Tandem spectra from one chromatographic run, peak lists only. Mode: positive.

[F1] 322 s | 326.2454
very strong (>50%): 324.231, 326.248
strong (15-50%): 172.075, 173.079, 184.077, 198.093
medium (4-15%): 159.067, 160.073, 183.068, 185.079

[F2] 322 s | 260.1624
very strong (>50%): 260.162
strong (15-50%): 175.063, 188.067
medium (4-15%): 146.058, 147.069, 174.056, 176.066, 186.056, 258.146
weak (<4%): 137.095

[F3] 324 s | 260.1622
very strong (>50%): 260.160
strong (15-50%): 175.062
medium (4-15%): 146.058, 162.050, 176.065, 186.053, 188.065, 221.116, 252.953, 258.142

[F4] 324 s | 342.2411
very strong (>50%): 342.241
strong (15-50%): 159.066, 172.075, 340.225
medium (4-15%): 162.051, 175.059, 184.075, 186.088, 198.091, 324.228

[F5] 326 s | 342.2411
very strong (>50%): 342.242
strong (15-50%): 159.066, 172.075, 175.061
medium (4-15%): 158.062, 184.077, 186.088, 198.089, 324.234, 340.242

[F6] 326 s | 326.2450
very strong (>50%): 326.244
strong (15-50%): 172.072, 173.075, 198.091, 324.233
medium (4-15%): 146.020, 159.065, 160.076, 190.034, 291.147

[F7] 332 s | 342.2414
very strong (>50%): 342.241
strong (15-50%): 159.065, 172.075
medium (4-15%): 158.059, 162.058, 173.078, 175.063, 184.073, 212.101, 324.236

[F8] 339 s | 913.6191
very strong (>50%): 555.349
strong (15-50%): 556.354
medium (4-15%): 211.131, 357.184, 385.220, 407.277, 409.293, 410.286, 553.335, 557.362

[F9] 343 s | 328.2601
very strong (>50%): 328.263
strong (15-50%): 159.066, 172.073, 326.244
medium (4-15%): 144.047, 184.073, 185.084, 186.087, 203.092, 252.123

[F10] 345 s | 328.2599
very strong (>50%): 326.246, 328.261
strong (15-50%): 159.067, 185.081, 186.087
medium (4-15%): 160.076, 172.017, 172.077, 184.074, 195.793

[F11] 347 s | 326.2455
very strong (>50%): 326.250
strong (15-50%): 172.069, 184.075
medium (4-15%): 159.066, 160.071, 168.085, 185.079, 198.091, 228.138, 324.230

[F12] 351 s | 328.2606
very strong (>50%): 328.260
strong (15-50%): 326.248
medium (4-15%): 130.068, 158.058, 159.066, 172.077, 184.072, 185.088, 186.087, 190.029

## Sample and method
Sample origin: Pseudomonas aeruginosa
Instrument: microTOF LC
Sample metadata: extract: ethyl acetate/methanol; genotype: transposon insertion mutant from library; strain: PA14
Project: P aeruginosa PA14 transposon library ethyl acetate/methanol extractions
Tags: proteomics
Repository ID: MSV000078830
